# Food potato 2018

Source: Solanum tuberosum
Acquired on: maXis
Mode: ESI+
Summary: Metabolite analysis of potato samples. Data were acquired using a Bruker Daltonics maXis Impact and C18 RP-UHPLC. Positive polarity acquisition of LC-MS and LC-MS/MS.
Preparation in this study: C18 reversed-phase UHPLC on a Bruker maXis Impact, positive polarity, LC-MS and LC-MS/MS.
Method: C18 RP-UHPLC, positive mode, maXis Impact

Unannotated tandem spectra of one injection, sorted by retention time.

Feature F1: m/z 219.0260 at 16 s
|| mass/charge || Height ||
|| 109.0756 || 100.0 ||
|| 110.0783 || 8.4 ||
|| 121.0743 || 17.9 ||
|| 122.0827 || 14.3 ||
|| 135.0914 || 28.3 ||
|| 151.0876 || 8.0 ||
|| 163.0852 || 11.0 ||
|| 181.0982 || 18.6 ||
|| 199.1066 || 19.6 ||
|| 200.1269 || 8.2 ||

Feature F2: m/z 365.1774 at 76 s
|| mass/charge || Height ||
|| 111.0434 || 100.0 ||
|| 136.0744 || 36.4 ||
|| 196.0957 || 28.6 ||
|| 228.1014 || 12.9 ||
|| 246.1123 || 40.1 ||
|| 287.1484 || 18.2 ||
|| 305.1605 || 70.1 ||
|| 306.1339 || 24.2 ||
|| 363.1554 || 16.2 ||
|| 365.1806 || 81.6 ||

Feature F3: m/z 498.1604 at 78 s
|| mass/charge || Height ||
|| 127.0366 || 11.3 ||
|| 139.0369 || 100.0 ||
|| 169.0499 || 12.4 ||
|| 180.0666 || 20.3 ||
|| 198.0756 || 18.4 ||
|| 291.0875 || 19.1 ||
|| 318.0999 || 19.6 ||
|| 336.1077 || 22.2 ||
|| 495.2361 || 11.3 ||
|| 496.2269 || 12.4 ||

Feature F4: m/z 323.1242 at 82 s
|| mass/charge || Height ||
|| 83.0480 || 14.8 ||
|| 94.0401 || 13.6 ||
|| 95.0481 || 24.5 ||
|| 111.0434 || 100.0 ||
|| 175.1239 || 16.1 ||
|| 200.0708 || 12.9 ||
|| 228.0651 || 12.8 ||
|| 304.1661 || 23.4 ||
|| 321.1458 || 22.3 ||
|| 321.1851 || 22.5 ||

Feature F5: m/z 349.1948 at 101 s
|| mass/charge || Height ||
|| 124.0856 || 23.6 ||
|| 161.1059 || 17.5 ||
|| 163.1223 || 11.0 ||
|| 287.1510 || 25.8 ||
|| 290.1492 || 100.0 ||
|| 291.1522 || 17.7 ||
|| 332.1709 || 12.2 ||
|| 335.1596 || 16.5 ||
|| 347.1627 || 12.3 ||
|| 349.1954 || 29.9 ||

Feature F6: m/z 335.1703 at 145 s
|| mass/charge || Height ||
|| 81.0332 || 16.8 ||
|| 146.0731 || 14.2 ||
|| 202.1329 || 16.3 ||
|| 216.1001 || 31.8 ||
|| 230.1275 || 47.2 ||
|| 246.1230 || 58.5 ||
|| 272.1393 || 14.2 ||
|| 276.1330 || 100.0 ||
|| 318.1478 || 23.8 ||
|| 333.1847 || 17.1 ||

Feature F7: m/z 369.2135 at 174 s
|| mass/charge || Height ||
|| 204.1388 || 18.1 ||
|| 206.1532 || 21.4 ||
|| 222.1477 || 22.2 ||
|| 232.1312 || 18.2 ||
|| 250.1434 || 100.0 ||
|| 251.1466 || 15.2 ||
|| 266.1755 || 38.1 ||
|| 309.1899 || 49.3 ||
|| 310.1655 || 32.0 ||
|| 369.2114 || 51.5 ||

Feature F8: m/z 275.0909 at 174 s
|| mass/charge || Height ||
|| 83.0487 || 23.1 ||
|| 107.0486 || 50.3 ||
|| 119.0484 || 40.7 ||
|| 120.0803 || 12.0 ||
|| 123.0427 || 13.1 ||
|| 147.0428 || 100.0 ||
|| 151.0377 || 17.3 ||
|| 169.0491 || 19.9 ||
|| 173.0593 || 36.0 ||
|| 185.0114 || 11.1 ||

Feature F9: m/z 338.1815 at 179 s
|| mass/charge || Height ||
|| 144.0799 || 14.3 ||
|| 152.0916 || 12.2 ||
|| 179.0801 || 100.0 ||
|| 180.0822 || 19.1 ||
|| 212.1273 || 44.1 ||
|| 232.1076 || 14.7 ||
|| 235.1422 || 27.5 ||
|| 253.1528 || 17.7 ||
|| 279.1340 || 43.1 ||
|| 338.1813 || 15.3 ||

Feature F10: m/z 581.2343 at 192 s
|| mass/charge || Height ||
|| 111.0442 || 4.1 ||
|| 147.0430 || 100.0 ||
|| 148.0462 || 9.4 ||
|| 289.1386 || 40.0 ||
|| 290.1414 || 6.2 ||
|| 293.1013 || 28.9 ||
|| 294.1047 || 5.0 ||

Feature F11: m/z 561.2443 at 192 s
|| mass/charge || Height ||
|| 147.0424 || 41.4 ||
|| 269.1472 || 20.5 ||
|| 317.0664 || 28.4 ||
|| 397.1942 || 6.5 ||
|| 415.2086 || 8.2 ||
|| 558.2197 || 10.2 ||
|| 558.2814 || 10.9 ||
|| 559.2332 || 19.3 ||
|| 559.2747 || 17.4 ||
|| 561.2446 || 100.0 ||

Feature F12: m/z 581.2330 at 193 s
|| mass/charge || Height ||
|| 111.0424 || 6.1 ||
|| 130.0507 || 5.6 ||
|| 147.0429 || 100.0 ||
|| 148.0457 || 8.7 ||
|| 213.0976 || 6.0 ||
|| 289.1389 || 30.0 ||
|| 293.1033 || 23.4 ||
|| 317.0630 || 6.3 ||
|| 578.2597 || 13.5 ||
|| 579.2538 || 14.7 ||

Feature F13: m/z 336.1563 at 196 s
|| mass/charge || Height ||
|| 143.0747 || 8.3 ||
|| 144.0795 || 100.0 ||
|| 145.0806 || 8.4 ||
|| 173.1072 || 6.9 ||
|| 198.0881 || 7.2 ||
|| 205.0962 || 10.2 ||
|| 231.1477 || 7.0 ||
|| 260.1381 || 8.2 ||
|| 334.1814 || 13.4 ||
|| 334.2118 || 10.3 ||

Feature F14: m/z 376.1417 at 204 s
|| mass/charge || Height ||
|| 160.0763 || 16.3 ||
|| 162.0913 || 16.7 ||
|| 188.0700 || 13.7 ||
|| 272.1760 || 14.4 ||
|| 273.1584 || 59.0 ||
|| 277.1174 || 19.0 ||
|| 316.1154 || 16.9 ||
|| 318.1764 || 20.9 ||
|| 319.1647 || 100.0 ||
|| 361.1846 || 13.7 ||

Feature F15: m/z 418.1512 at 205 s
|| mass/charge || Height ||
|| 107.0484 || 7.6 ||
|| 108.0433 || 16.0 ||
|| 119.0507 || 7.0 ||
|| 147.0434 || 100.0 ||
|| 148.0433 || 7.5 ||
|| 213.1000 || 8.0 ||
|| 287.1398 || 8.9 ||
|| 403.1943 || 7.6 ||
|| 415.2048 || 11.9 ||
|| 416.2178 || 26.5 ||

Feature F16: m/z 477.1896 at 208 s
|| mass/charge || Height ||
|| 144.0812 || 6.2 ||
|| 147.0432 || 100.0 ||
|| 148.0470 || 15.9 ||
|| 167.0811 || 6.1 ||
|| 185.0902 || 16.4 ||
|| 293.0984 || 13.6 ||
|| 294.1057 || 7.4 ||
|| 307.1496 || 5.9 ||
|| 474.2274 || 12.4 ||
|| 475.2006 || 12.4 ||

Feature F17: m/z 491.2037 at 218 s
|| mass/charge || Height ||
|| 119.0482 || 4.6 ||
|| 147.0432 || 100.0 ||
|| 148.0459 || 10.2 ||
|| 199.1066 || 18.0 ||
|| 293.1014 || 11.7 ||

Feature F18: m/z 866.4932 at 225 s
|| mass/charge || Height ||
|| 110.0723 || 4.9 ||
|| 147.0424 || 8.9 ||
|| 159.0909 || 8.8 ||
|| 293.1026 || 7.6 ||
|| 317.0654 || 8.0 ||
|| 563.2191 || 6.5 ||
|| 863.3751 || 4.2 ||
|| 864.3427 || 5.5 ||
|| 864.4734 || 11.5 ||
|| 866.4897 || 100.0 ||

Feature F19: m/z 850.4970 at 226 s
|| mass/charge || Height ||
|| 147.0430 || 0.5 ||
|| 850.4959 || 100.0 ||

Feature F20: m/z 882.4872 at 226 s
|| mass/charge || Height ||
|| 120.0782 || 3.6 ||
|| 147.0427 || 9.5 ||
|| 159.0909 || 4.1 ||
|| 317.0648 || 7.3 ||
|| 450.1760 || 2.6 ||
|| 879.3127 || 2.9 ||
|| 879.4581 || 5.5 ||
|| 880.3355 || 2.9 ||
|| 880.4575 || 12.9 ||
|| 882.4859 || 100.0 ||

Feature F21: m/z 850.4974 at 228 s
|| mass/charge || Height ||
|| 147.0420 || 4.7 ||
|| 163.0615 || 1.7 ||
|| 221.1004 || 1.7 ||
|| 249.0995 || 2.0 ||
|| 293.1010 || 1.8 ||
|| 317.0638 || 2.5 ||
|| 320.1356 || 2.3 ||
|| 435.1649 || 2.6 ||
|| 848.3390 || 2.3 ||
|| 850.4964 || 100.0 ||

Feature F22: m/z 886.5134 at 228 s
|| mass/charge || Height ||
|| 147.0443 || 4.6 ||
|| 293.0999 || 3.5 ||
|| 317.0637 || 3.6 ||
|| 882.4848 || 7.0 ||
|| 883.4838 || 13.3 ||
|| 884.5010 || 81.6 ||
|| 886.5157 || 100.0 ||

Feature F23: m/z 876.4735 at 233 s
|| mass/charge || Height ||
|| 147.0420 || 0.8 ||
|| 159.0910 || 1.0 ||
|| 293.1005 || 1.0 ||
|| 317.0678 || 1.9 ||
|| 872.5282 || 0.7 ||
|| 873.4068 || 0.9 ||
|| 874.3380 || 0.8 ||
|| 876.4751 || 100.0 ||

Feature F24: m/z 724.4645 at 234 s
|| mass/charge || Height ||
|| 721.3218 || 0.5 ||
|| 722.4565 || 0.6 ||
|| 724.4639 || 100.0 ||

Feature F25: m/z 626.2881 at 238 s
|| mass/charge || Height ||
|| 541.0115 || 10.9 ||
|| 622.0287 || 7.8 ||
|| 623.0324 || 100.0 ||
|| 624.0340 || 29.6 ||

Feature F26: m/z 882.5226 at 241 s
|| mass/charge || Height ||
|| 125.0964 || 1.0 ||
|| 129.0543 || 2.6 ||
|| 147.0425 || 1.5 ||
|| 147.0633 || 2.0 ||
|| 393.2764 || 1.9 ||
|| 411.2886 || 2.4 ||
|| 413.3034 || 1.4 ||
|| 865.4583 || 3.7 ||
|| 866.4560 || 2.4 ||
|| 882.5231 || 100.0 ||

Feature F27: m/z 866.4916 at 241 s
|| mass/charge || Height ||
|| 866.4916 || 100.0 ||

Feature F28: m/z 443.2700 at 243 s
|| mass/charge || Height ||
|| 85.0284 || 6.0 ||
|| 398.3423 || 100.0 ||
|| 399.3457 || 30.0 ||
|| 400.3509 || 4.3 ||

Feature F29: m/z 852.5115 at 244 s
|| mass/charge || Height ||
|| 850.4957 || 12.1 ||
|| 852.5124 || 100.0 ||

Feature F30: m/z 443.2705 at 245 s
|| mass/charge || Height ||
|| 85.0281 || 4.0 ||
|| 398.3430 || 100.0 ||
|| 399.3442 || 26.6 ||
|| 400.3546 || 13.3 ||

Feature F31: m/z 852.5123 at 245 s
|| mass/charge || Height ||
|| 850.4966 || 1.7 ||
|| 852.5131 || 100.0 ||

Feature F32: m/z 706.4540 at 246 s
|| mass/charge || Height ||
|| 704.4371 || 2.7 ||
|| 706.4537 || 100.0 ||

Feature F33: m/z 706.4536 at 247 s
|| mass/charge || Height ||
|| 704.4388 || 13.1 ||
|| 706.4536 || 100.0 ||

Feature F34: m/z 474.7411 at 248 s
|| mass/charge || Height ||
|| 83.0486 || 7.1 ||
|| 97.0291 || 5.3 ||
|| 98.9836 || 22.0 ||
|| 145.0469 || 8.1 ||
|| 164.9938 || 8.9 ||
|| 209.0226 || 7.6 ||
|| 243.0251 || 10.1 ||
|| 398.3440 || 100.0 ||
|| 399.3446 || 27.6 ||
|| 400.3515 || 4.9 ||

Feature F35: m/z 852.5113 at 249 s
|| mass/charge || Height ||
|| 850.4982 || 3.1 ||
|| 852.5114 || 100.0 ||

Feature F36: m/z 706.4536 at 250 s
|| mass/charge || Height ||
|| 706.4539 || 100.0 ||

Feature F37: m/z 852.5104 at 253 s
|| mass/charge || Height ||
|| 850.4974 || 25.6 ||
|| 852.5112 || 100.0 ||

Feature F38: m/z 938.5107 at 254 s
|| mass/charge || Height ||
|| 145.0488 || 5.7 ||
|| 163.0573 || 5.6 ||
|| 319.0688 || 2.9 ||
|| 894.5171 || 8.3 ||
|| 895.5170 || 5.0 ||
|| 896.4976 || 3.0 ||
|| 935.5339 || 4.2 ||
|| 936.3998 || 2.7 ||
|| 936.5527 || 3.8 ||
|| 938.5112 || 100.0 ||

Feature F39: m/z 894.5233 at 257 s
|| mass/charge || Height ||
|| 892.5050 || 1.4 ||
|| 894.5226 || 100.0 ||

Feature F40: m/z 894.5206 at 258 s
|| mass/charge || Height ||
|| 182.0798 || 0.6 ||
|| 892.5051 || 1.8 ||
|| 894.5226 || 100.0 ||

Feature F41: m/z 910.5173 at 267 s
|| mass/charge || Height ||
|| 908.4685 || 3.8 ||
|| 908.5240 || 5.2 ||
|| 910.5165 || 100.0 ||

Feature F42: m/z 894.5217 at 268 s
|| mass/charge || Height ||
|| 374.2722 || 1.1 ||
|| 375.2724 || 0.8 ||
|| 892.4975 || 2.3 ||
|| 894.5219 || 100.0 ||

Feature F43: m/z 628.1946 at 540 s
|| mass/charge || Height ||
|| 223.0641 || 39.1 ||
|| 225.0435 || 17.0 ||
|| 285.0100 || 34.8 ||
|| 299.0611 || 34.4 ||
|| 300.0620 || 13.1 ||
|| 355.0696 || 100.0 ||
|| 356.0719 || 34.8 ||
|| 357.0679 || 19.1 ||
|| 359.0257 || 22.1 ||
|| 371.1010 || 16.9 ||

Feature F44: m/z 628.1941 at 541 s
|| mass/charge || Height ||
|| 223.0626 || 58.9 ||
|| 225.0426 || 32.6 ||
|| 281.0511 || 17.4 ||
|| 285.0091 || 44.4 ||
|| 299.0607 || 50.3 ||
|| 300.0623 || 16.0 ||
|| 355.0693 || 100.0 ||
|| 356.0719 || 34.1 ||
|| 357.0652 || 16.8 ||
|| 359.0275 || 25.9 ||

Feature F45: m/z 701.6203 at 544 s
|| mass/charge || Height ||
|| 131.0854 || 4.2 ||
|| 355.3026 || 9.8 ||
|| 384.3264 || 100.0 ||
|| 385.3298 || 28.1 ||
|| 401.3533 || 36.1 ||
|| 402.3574 || 12.9 ||
|| 665.5973 || 24.0 ||
|| 666.6020 || 10.2 ||

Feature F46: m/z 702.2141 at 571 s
|| mass/charge || Height ||
|| 223.0613 || 47.9 ||
|| 225.0402 || 21.3 ||
|| 285.0110 || 33.8 ||
|| 299.0613 || 61.5 ||
|| 355.0693 || 100.0 ||
|| 356.0699 || 29.2 ||
|| 357.0684 || 21.6 ||
|| 359.0250 || 48.7 ||
|| 371.1020 || 20.5 ||
|| 429.0890 || 20.6 ||

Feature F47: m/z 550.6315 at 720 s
|| mass/charge || Height ||
|| 298.3478 || 3.3 ||
|| 550.6287 || 100.0 ||

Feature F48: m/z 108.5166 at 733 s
|| mass/charge || Height ||
|| 57.9362 || 68.6 ||
|| 72.9374 || 16.3 ||
|| 88.0023 || 44.8 ||
|| 97.0094 || 100.0 ||
|| 101.9470 || 50.8 ||
|| 102.9540 || 15.3 ||
|| 106.0130 || 20.0 ||
